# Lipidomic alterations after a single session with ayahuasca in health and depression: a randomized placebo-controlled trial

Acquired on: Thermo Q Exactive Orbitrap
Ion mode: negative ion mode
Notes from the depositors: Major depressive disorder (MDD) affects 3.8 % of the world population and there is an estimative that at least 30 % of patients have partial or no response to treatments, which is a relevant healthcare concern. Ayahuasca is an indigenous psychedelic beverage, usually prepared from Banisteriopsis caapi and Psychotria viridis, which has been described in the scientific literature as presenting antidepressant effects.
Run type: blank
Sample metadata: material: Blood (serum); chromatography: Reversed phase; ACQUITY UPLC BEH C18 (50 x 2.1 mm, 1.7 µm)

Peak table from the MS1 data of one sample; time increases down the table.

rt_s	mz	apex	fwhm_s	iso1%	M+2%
57	242.0518	6.9e4	4	-	-
57	125.9001	2.0e5	4	-	-
57	444.8638	6.6e4	5	-	-
57	131.0614	6.3e4	51	-	-
58	436.8580	1.2e5	14	-	-
58	172.9518	7.8e4	9	-	-
58	327.1807	6.2e4	9	-	-
59	235.9209	9.8e4	12	-	-
59	370.9228	8.4e4	13	-	-
59	143.0349	8.0e4	31	-	-
59	241.1445	7.1e4	57	-	-
59	394.9026	6.6e4	15	-	-
59	313.8984	6.4e4	5	-	-
60	172.9500	1.2e5	18	-	-
60	181.0717	1.0e5	6	-	-
60	147.0298	6.9e4	5	-	-
60	271.1188	6.7e4	34	-	-
60	153.0557	6.1e4	12	-	-
60	141.0120	4.1e5	21	-	-
60	153.0388	7.0e4	4	-	-
61	217.0484	1.5e5	8	-	-
61	213.0768	6.4e4	48	-	-
62	182.9886	1.0e5	6	-	-
62	265.1479	9.6e4	33	-	-
62	300.9275	7.7e4	4	-	-
62	313.1653	7.0e4	38	-	-
62	137.0356	6.2e4	6	-	-
63	169.0172	3.3e5	5	-	-
63	357.1553	1.1e5	6	-	-
63	249.9691	1.1e5	3	-	-
63	222.9502	1.1e5	4	-	-
63	244.0673	7.7e4	6	-	-
63	327.9466	2.1e5	5	-	-
63	246.9402	1.4e5	4	-	-
63	168.9630	7.5e4	5	-	-
63	333.1108	7.0e4	4	-	-
64	141.0628	1.7e5	14	-	-
65	146.9599	1.8e5	15	-	-
65	297.1344	1.6e5	6	-	-
65	241.0567	1.2e5	7	-	-
66	141.0115	4.2e5	14	-	-
66	125.9000	1.9e5	9	-	-
66	401.2179	7.3e4	44	-	-
66	141.0920	8.5e4	12	-	-
66	456.8426	7.7e4	23	-	-
66	350.8499	7.3e4	22	-	-
67	146.9603	1.8e5	17	-	-
67	147.0136	8.8e4	36	-	-
67	329.1604	7.0e4	25	-	-
68	156.9515	8.1e4	150	-	-
68	284.9905	7.8e4	24	-	-
68	290.8833	7.3e4	23	-	-
68	215.1651	6.6e4	24	-	-
68	197.0819	6.5e4	13	-	-
68	573.8049	6.2e4	4	-	-
70	140.9730	2.0e5	4	-	-
70	467.3119	1.5e5	6	-	-
70	146.9182	8.1e4	10	-	-
70	547.8626	6.9e4	7	-	-
71	212.9283	1.3e5	10	-	-
71	169.9359	7.1e4	9	-	-
71	229.1443	6.7e4	22	-	-
71	394.9023	6.6e4	7	-	-
71	211.0976	6.2e4	18	-	-
71	125.9000	1.6e5	10	-	-
71	146.9610	1.4e5	11	-	-
71	616.8233	6.6e4	24	-	-
71	547.2606	6.2e4	18	-	-
71	412.8242	6.2e4	4	-	-
72	144.0277	2.3e5	6	-	-
73	340.2031	1.0e5	26	-	-
73	410.1620	9.8e4	15	-	-
73	500.9155	8.8e4	6	-	-
73	519.2403	6.3e4	12	-	-
74	357.1918	6.4e4	18	-	-
74	192.9585	6.3e4	45	-	-
75	489.2478	7.6e4	24	-	-
75	169.9356	6.6e4	20	-	-
75	371.1700	6.4e4	19	-	-
76	550.7688	8.2e4	18	-	-
76	153.0921	6.3e4	18	-	-
77	367.8854	6.6e4	6	-	-
78	125.9002	1.9e5	10	-	-
78	144.0278	1.8e5	6	-	-
78	543.2840	7.5e4	44	-	-
79	141.0115	4.0e5	23	-	-
79	123.0564	6.5e4	9	-	-
79	146.9597	1.8e5	9	-	-
79	231.0874	7.9e4	9	-	-
79	175.0975	6.9e4	36	-	-
80	136.8631	8.9e4	25	-	-
80	249.1496	8.0e4	73	-	-
80	396.1460	6.8e4	22	-	-
81	243.1601	7.6e4	42	-	-
81	163.8965	6.8e4	62	-	-
82	223.0285	1.1e5	6	-	-
82	253.1444	7.5e4	22	-	-
82	197.0205	6.8e4	41	-	-
82	125.9002	1.4e5	15	-	-
83	183.0047	9.7e4	69	-	-
